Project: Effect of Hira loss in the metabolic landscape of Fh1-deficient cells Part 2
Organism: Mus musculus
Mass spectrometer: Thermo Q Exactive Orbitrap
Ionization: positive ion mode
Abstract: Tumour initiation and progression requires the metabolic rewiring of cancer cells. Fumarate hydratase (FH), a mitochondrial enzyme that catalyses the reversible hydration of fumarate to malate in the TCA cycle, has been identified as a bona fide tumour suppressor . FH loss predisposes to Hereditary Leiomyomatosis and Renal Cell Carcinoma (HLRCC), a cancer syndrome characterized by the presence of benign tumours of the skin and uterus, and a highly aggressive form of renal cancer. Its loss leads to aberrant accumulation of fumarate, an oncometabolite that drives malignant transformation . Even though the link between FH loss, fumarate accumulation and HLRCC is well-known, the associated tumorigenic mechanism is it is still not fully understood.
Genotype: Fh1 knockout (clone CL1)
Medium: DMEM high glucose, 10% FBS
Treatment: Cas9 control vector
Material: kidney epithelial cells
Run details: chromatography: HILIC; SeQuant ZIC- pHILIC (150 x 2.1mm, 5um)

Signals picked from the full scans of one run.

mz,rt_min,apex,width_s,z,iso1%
608.776,18.07,1.8e5,5,-,-
736.749,18.07,1.7e5,5,-,-
228.910,18.09,1.1e6,9,-,-
478.794,18.09,6.7e5,6,-,-
664.795,18.09,4.4e5,6,-,-
748.777,18.09,3.3e5,6,-,-
686.777,18.09,3.2e5,5,-,-
602.795,18.09,2.9e5,5,-,-
624.776,18.09,2.6e5,5,-,-
726.795,18.09,2.5e5,5,-,-
540.794,18.09,2.5e5,6,-,-
584.758,18.09,2.4e5,5,-,-
358.854,18.09,2.3e5,5,-,-
374.892,18.09,2.1e5,9,-,-
646.758,18.09,2.0e5,5,-,-
562.776,18.09,1.7e5,6,-,-
270.900,18.09,1.7e5,6,-,-
412.822,18.11,1.0e6,6,-,-
434.830,18.11,7.8e5,8,-,-
496.831,18.11,7.3e5,8,-,-
558.831,18.11,6.3e5,8,-,-
518.813,18.11,5.5e5,6,-,-
308.856,18.11,5.4e5,8,-,-
580.813,18.11,5.3e5,8,-,-
456.812,18.11,4.7e5,8,-,-
352.845,18.11,3.2e5,8,-,-
642.813,18.11,2.5e5,6,-,-
374.827,18.11,2.2e5,6,-,-
330.864,18.11,2.2e5,8,-,-
764.751,18.11,2.0e5,5,-,-
556.768,18.11,1.7e5,5,-,-
474.849,18.11,1.6e5,6,-,-
600.732,18.11,1.6e5,6,-,-
414.846,18.11,1.4e5,8,-,-
346.850,18.11,1.3e5,8,-,-
436.827,18.11,1.2e5,6,-,-
498.830,18.11,1.1e5,5,-,-
412.848,18.13,8.5e5,8,-,-
284.876,18.13,7.4e5,9,-,-
512.805,18.13,6.0e5,8,-,-
428.797,18.13,5.4e5,6,-,-
596.787,18.13,5.0e5,6,-,-
80.954,18.13,4.3e5,13,-,-
494.768,18.13,4.1e5,6,-,-
534.786,18.13,3.9e5,6,-,-
472.786,18.13,3.7e5,6,-,-
680.769,18.13,2.9e5,8,-,-
618.768,18.13,2.8e5,5,-,-
240.886,18.13,2.7e5,9,-,-
718.724,18.13,1.9e5,5,-,-
658.787,18.13,1.7e5,6,-,-
160.892,18.13,1.1e5,11,-,-
344.840,18.16,1.0e6,9,-,-
388.804,18.16,9.8e5,8,-,-
428.822,18.16,9.0e5,8,-,-
244.884,18.16,7.6e5,9,-,-
574.805,18.16,6.7e5,8,-,-
450.804,18.16,5.8e5,8,-,-
324.830,18.16,5.0e5,9,-,-
590.779,18.16,4.8e5,9,-,-
612.761,18.16,4.4e5,8,-,-
368.820,18.16,3.5e5,9,-,-
444.771,18.16,3.4e5,6,-,-
510.742,18.16,3.1e5,8,-,-
550.760,18.16,2.5e5,6,-,-
696.743,18.16,2.3e5,6,-,-
390.802,18.16,2.1e5,8,-,-
506.797,18.16,2.1e5,8,-,-
734.697,18.16,2.0e5,4,-,-
490.822,18.16,2.0e5,6,-,-
634.742,18.16,1.6e5,5,-,-
514.803,18.16,1.6e5,6,-,-
576.803,18.16,1.5e5,6,-,-
180.904,18.16,1.5e5,10,-,-
572.743,18.16,1.4e5,5,-,-
144.879,18.16,1.4e5,10,-,-
122.945,18.16,1.4e5,15,-,-
390.866,18.16,1.2e5,6,-,-
430.794,18.16,1.1e5,5,-,-
246.882,18.16,1.1e5,8,-,-
444.796,18.18,5.8e5,10,-,-
404.777,18.18,5.1e5,9,-,-
528.778,18.18,4.6e5,9,-,-
466.778,18.18,3.4e5,9,-,-
384.793,18.18,3.0e5,8,-,-
628.734,18.18,2.8e5,9,-,-
544.753,18.18,2.5e5,9,-,-
712.716,18.18,2.5e5,8,-,-
346.838,18.18,2.4e5,9,-,-
430.820,18.18,2.3e5,6,-,-
300.850,18.18,2.1e5,9,-,-
164.897,18.18,2.1e5,10,-,-
488.760,18.18,2.1e5,9,-,-
526.716,18.18,1.8e5,9,-,-
592.777,18.18,1.8e5,6,-,-
406.775,18.18,1.7e5,8,-,-
504.734,18.18,1.6e5,6,-,-
446.794,18.18,1.6e5,9,-,-
650.716,18.18,1.5e5,8,-,-
690.734,18.18,1.3e5,9,-,-
530.776,18.18,1.3e5,9,-,-
422.814,18.18,1.2e5,8,-,-
406.840,18.18,1.2e5,9,-,-
750.672,18.18,1.2e5,6,-,-
608.751,18.18,1.1e5,6,-,-
422.749,18.18,1.1e5,6,-,-
774.714,18.18,1.1e5,13,-,-
546.750,18.18,1.1e5,6,-,-
630.733,18.18,1.1e5,8,-,-
666.690,18.18,1.1e5,6,-,-
96.928,18.20,1.2e6,10,-,-
260.857,18.20,1.1e6,10,-,-
338.806,18.20,9.5e5,9,-,-
382.796,18.20,9.3e5,10,-,-
218.866,18.20,8.4e5,10,-,-
300.811,18.20,8.3e5,9,-,-
606.753,18.20,3.1e5,9,-,-
138.919,18.20,3.0e5,11,-,-
460.770,18.20,3.0e5,9,-,-
245.115,18.20,2.9e5,14,-,-
354.780,18.20,2.9e5,9,-,-
180.871,18.20,2.6e5,10,-,-
340.804,18.20,2.5e5,10,-,-
262.856,18.20,2.3e5,9,-,-
362.812,18.20,2.1e5,8,-,-
322.858,18.20,2.1e5,9,-,-
482.752,18.20,2.0e5,8,-,-
234.840,18.20,2.0e5,9,-,-
644.708,18.20,1.9e5,8,-,-
460.744,18.20,1.8e5,8,-,-
622.726,18.20,1.4e5,9,-,-
356.778,18.20,1.3e5,6,-,-
462.768,18.20,1.3e5,8,-,-
196.878,18.20,1.2e5,15,-,-
360.814,18.22,6.3e5,9,-,-
232.842,18.22,6.1e5,10,-,-
276.831,18.22,5.2e5,10,-,-
314.787,18.22,4.9e5,8,-,-
366.961,18.22,4.3e5,22,-,-
398.770,18.22,3.6e5,9,-,-
376.788,18.22,2.8e5,8,-,-
420.751,18.22,2.2e5,9,-,-
278.829,18.22,2.0e5,9,-,-
316.785,18.22,1.5e5,9,-,-
728.690,18.22,1.4e5,11,-,-
332.162,18.22,1.2e5,28,-,-
325.177,18.24,5.7e5,18,1,15
98.984,18.24,5.6e5,6,-,-
243.981,18.24,5.5e5,20,-,-
368.958,18.24,1.8e5,19,-,-
364.964,18.26,4.7e5,23,-,-
198.923,18.26,2.4e5,15,-,-
231.099,18.26,1.4e5,14,-,-
288.007,18.28,1.1e5,14,-,-
277.095,18.30,3.2e5,27,-,-
441.188,18.30,2.2e5,31,-,-
232.040,18.32,3.3e5,25,-,-
290.884,18.37,1.1e6,19,-,-
334.874,18.37,6.2e5,8,-,-
356.856,18.37,4.0e5,23,-,-
312.892,18.37,3.7e5,6,-,-
268.902,18.37,3.2e5,6,-,-
224.912,18.37,2.2e5,6,-,-
228.910,18.37,1.8e5,5,-,-
396.874,18.37,1.5e5,26,-,-
412.822,18.39,1.3e5,19,-,-
203.223,18.41,3.0e5,123,-,-
112.112,18.41,2.3e5,120,-,-
98.984,18.43,7.2e5,14,-,-
147.168,18.43,4.5e5,137,-,-
421.173,18.43,1.9e5,32,-,-
212.084,18.56,2.0e5,20,-,-
98.984,18.60,7.4e5,8,-,-
242.878,18.62,2.0e5,37,-,-
274.910,18.69,5.6e5,31,-,-
318.900,18.69,2.5e5,27,-,-
340.882,18.69,1.9e5,25,-,-
212.118,18.69,1.2e5,70,-,-
98.984,18.73,7.8e5,6,-,-
266.897,18.77,1.2e5,41,-,-
282.871,18.77,1.1e5,31,-,-
226.937,18.79,1.3e5,55,-,-
98.984,18.81,7.8e5,9,-,-
204.922,18.83,1.1e5,68,-,-
425.214,18.86,1.1e5,78,-,-
180.904,18.90,1.7e5,45,-,-
212.081,18.94,1.6e5,6,-,-
831.197,18.94,1.1e5,27,-,-
89.107,18.96,6.8e5,88,-,-
88.076,18.96,5.9e5,61,-,-
72.081,18.96,5.6e5,91,-,-
830.946,19.00,1.1e5,40,-,-
98.984,19.03,7.8e5,10,-,-
186.912,19.03,2.7e5,71,-,-
226.904,19.03,2.4e5,64,-,-
831.029,19.03,1.5e5,28,-,-
202.922,19.05,1.2e5,126,-,-
100.112,19.05,1.1e5,117,-,-
164.930,19.11,5.3e5,100,-,-
331.010,19.11,1.4e5,35,-,-
111.117,19.13,7.7e5,115,-,-
186.944,19.13,1.7e5,71,-,-
212.081,19.15,1.4e5,26,-,-
136.076,19.18,8.9e5,10,-,-
142.948,19.20,4.5e5,212,-,-
98.984,19.22,8.4e5,14,-,-
158.165,19.28,4.2e5,58,-,-
180.964,19.28,2.0e5,138,-,-
88.076,19.37,6.2e5,22,-,-
212.117,19.41,1.1e5,12,-,-
348.028,19.43,1.4e5,233,-,-
111.067,19.43,1.3e5,88,-,-
287.149,19.45,2.0e5,187,-,-
262.907,19.48,1.4e5,81,-,-
212.178,19.48,1.2e5,26,-,-
374.063,19.48,1.2e5,118,-,-
184.073,19.52,2.6e5,146,-,-
136.076,19.54,9.6e5,30,-,-
177.112,19.54,1.2e5,210,-,-
98.984,19.58,8.0e5,27,-,-
200.172,19.58,3.4e5,238,-,-
831.114,19.58,1.3e5,15,-,-
157.170,19.60,2.5e5,134,-,-
212.009,19.63,1.3e5,15,-,-
88.076,19.65,5.7e5,15,-,-
300.195,19.65,1.9e5,68,-,-
331.010,19.71,1.2e5,22,-,-
212.181,19.78,1.2e5,56,-,-
136.076,19.82,8.5e5,6,-,-
88.076,19.88,5.5e5,8,-,-
168.069,19.88,1.3e5,28,-,-
236.112,19.95,1.4e5,205,-,-
136.076,19.97,8.9e5,12,-,-
275.103,19.97,1.3e5,87,-,-
88.076,20.03,5.6e5,8,-,-
462.146,20.07,1.5e5,173,-,-
97.991,20.07,1.3e5,140,-,-
164.067,20.10,3.5e5,163,-,-
423.183,20.10,3.1e5,67,-,-
152.128,20.10,1.7e5,207,-,-
212.112,20.10,1.5e5,8,-,-
212.075,20.10,1.4e5,14,-,-
212.061,20.10,1.4e5,15,-,-
127.075,20.10,1.1e5,175,-,-
81.017,20.10,1.1e5,171,-,-
102.055,20.12,1.3e5,180,-,-
114.091,20.14,1.2e6,729,-,-
111.117,20.14,7.6e5,38,-,-
98.984,20.18,8.0e5,15,-,-
140.971,20.18,3.1e5,145,-,-
308.091,20.18,1.6e5,248,-,-
271.143,20.20,3.5e5,22,-,-
212.012,20.20,1.3e5,56,-,-
143.040,20.25,3.7e5,145,-,-
218.949,20.25,1.1e5,151,-,-
98.984,20.29,7.5e5,11,-,-
88.076,20.29,4.6e5,8,-,-
212.109,20.35,1.9e5,138,-,-
212.103,20.37,3.5e5,113,-,-
212.078,20.37,1.7e5,18,-,-
382.200,20.37,1.5e5,58,-,-
212.124,20.37,1.4e5,24,-,-
88.076,20.39,4.3e5,8,-,-
136.076,20.44,8.7e5,9,-,-
220.938,20.44,1.2e5,129,-,-
98.984,20.46,7.4e5,5,-,-
88.076,20.54,4.7e5,22,-,-
288.225,20.57,3.0e5,238,-,-
98.984,20.59,7.0e5,10,-,-
123.040,20.61,4.6e5,154,1,12
139.018,20.61,2.1e5,155,-,-
136.076,20.67,9.5e5,14,-,-
831.112,20.74,1.4e5,5,-,-
119.040,20.76,1.1e5,73,-,-
136.076,20.80,8.6e5,97,-,-
212.127,20.84,1.6e5,11,-,-
212.074,20.84,1.2e5,13,-,-
212.081,20.86,1.9e5,128,-,-
831.030,20.88,2.6e5,11,-,-
831.112,20.88,2.5e5,9,-,-
196.080,20.91,1.9e5,237,-,-
767.180,20.91,1.5e5,6,-,-
212.064,20.93,2.0e5,59,-,-
98.984,20.95,7.8e5,11,-,-
831.280,20.95,2.0e5,13,-,-
212.178,20.95,1.3e5,22,-,-
830.859,21.01,1.7e5,11,2,76
212.084,21.03,4.9e5,265,-,-
212.112,21.03,1.6e5,9,-,-
251.175,21.10,1.9e5,34,-,-
831.197,21.10,1.8e5,18,-,-
406.222,21.10,1.8e5,24,-,-
526.431,21.10,1.1e5,13,-,-
482.405,21.12,1.3e5,14,-,-
267.172,21.12,1.1e5,15,-,-
506.296,21.14,2.5e5,15,-,-
434.275,21.14,1.3e5,14,-,-
185.081,21.14,1.2e5,17,-,-
329.159,21.16,8.1e5,11,1,17
420.259,21.16,5.8e5,11,1,25
441.188,21.16,2.6e5,13,-,-
448.290,21.16,2.1e5,11,-,-
331.010,21.16,1.6e5,10,-,-
139.003,21.16,1.5e5,23,-,-
273.097,21.16,1.3e5,18,-,-
237.196,21.16,1.2e5,38,-,-
161.096,21.16,1.1e5,22,-,-
361.222,21.18,1.0e6,13,1,23
378.248,21.18,5.2e5,13,1,20
259.154,21.18,2.0e5,18,-,-
394.352,21.18,1.5e5,11,-,-
438.379,21.18,1.3e5,13,-,-
220.133,21.20,1.7e5,23,-,-
310.235,21.20,1.6e5,13,-,-
336.310,21.22,1.1e5,13,-,-
316.248,21.25,1.2e5,9,-,-
247.227,21.27,1.9e5,37,-,-
343.211,21.29,1.2e6,14,1,23
98.984,21.29,8.5e5,27,-,-
290.186,21.29,2.3e5,17,-,-
269.138,21.29,2.1e5,14,-,-
244.227,21.29,1.2e5,17,-,-
350.326,21.29,1.2e5,13,-,-
116.071,21.29,1.2e5,38,-,-
360.238,21.29,1.1e5,17,-,-
388.227,21.31,3.9e5,17,-,-
212.063,21.31,1.5e5,10,-,-
258.279,21.33,2.5e5,13,-,-
275.258,21.33,1.7e5,24,-,-
278.211,21.33,1.3e5,15,-,-
279.159,21.35,6.9e5,34,-,-
205.086,21.35,1.4e5,28,-,-
208.170,21.37,6.3e5,19,1,13
389.230,21.37,1.3e5,14,-,-
98.984,21.46,7.7e5,13,-,-
202.180,21.50,2.1e5,83,-,-
200.201,21.52,1.8e5,20,-,-
220.169,21.54,2.4e5,18,-,-
831.114,21.54,1.8e5,15,-,-
212.077,21.57,1.1e5,17,-,-
228.232,21.59,1.6e5,18,-,-
88.076,21.61,7.2e5,54,-,-
331.010,21.65,1.2e5,13,-,-
98.984,21.69,7.4e5,9,-,-
831.030,21.71,1.3e5,22,-,-
88.076,21.86,6.2e5,5,-,-
212.126,21.86,1.6e5,9,-,-
98.984,21.89,7.7e5,18,-,-
404.187,21.93,6.4e5,32,1,23
372.232,21.97,8.2e5,29,1,28
151.032,22.06,6.6e5,34,1,9
98.984,22.12,7.2e5,27,-,-
288.149,22.44,4.3e5,36,-,-
128.953,22.46,1.0e6,169,-,-
88.076,22.46,7.0e5,20,-,-
114.091,22.48,1.0e6,73,-,-
432.201,22.48,1.4e5,43,-,-
212.065,22.48,1.1e5,43,-,-
88.076,22.59,6.6e5,6,-,-
431.198,22.59,4.3e5,48,-,-
144.982,22.61,7.1e5,102,-,-
79.021,22.69,1.0e6,17,-,-
136.076,22.69,7.7e5,61,-,-
98.984,22.78,6.9e5,27,-,-
358.216,22.78,1.4e5,41,-,-
102.128,22.95,1.2e6,23,-,-
88.076,22.95,6.3e5,17,-,-
214.253,23.05,1.3e5,77,-,-
326.378,23.12,3.6e5,49,-,-
102.128,23.18,1.1e6,10,-,-
98.984,23.18,6.7e5,20,-,-
88.076,23.33,7.2e5,9,-,-
333.334,23.38,1.1e5,49,-,-
136.076,23.42,6.8e5,12,-,-
88.076,23.46,6.1e5,5,-,-
98.984,23.55,6.2e5,9,-,-
228.268,23.59,1.1e6,31,1,15
136.076,23.59,7.3e5,29,-,-
332.331,23.59,3.9e5,52,-,-
88.076,23.61,6.2e5,19,-,-
304.300,23.61,5.5e5,42,-,-
79.021,23.70,1.0e6,35,-,-
305.303,23.72,1.1e5,49,-,-
128.953,23.84,9.4e5,37,-,-
212.081,23.84,1.1e5,32,-,-
79.021,23.93,9.5e5,6,-,-
98.984,23.93,6.4e5,22,-,-
102.128,24.04,1.1e6,27,-,-
88.076,24.06,5.8e5,10,-,-
79.021,24.12,9.9e5,22,-,-
98.984,24.12,5.8e5,5,-,-
98.984,24.25,6.1e5,11,-,-
88.076,24.27,5.7e5,10,-,-
136.076,24.38,7.1e5,19,-,-
98.984,24.40,5.7e5,6,-,-
88.076,24.52,6.4e5,15,-,-
102.128,24.55,1.1e6,11,-,-
79.021,24.55,1.0e6,14,-,-
98.984,24.57,6.1e5,9,-,-
98.984,24.63,5.9e5,5,-,-
102.128,24.67,1.1e6,15,-,-
79.021,24.78,1.0e6,12,-,-
136.076,24.89,6.8e5,10,-,-
98.984,24.95,6.1e5,18,-,-
88.076,24.97,5.8e5,5,-,-
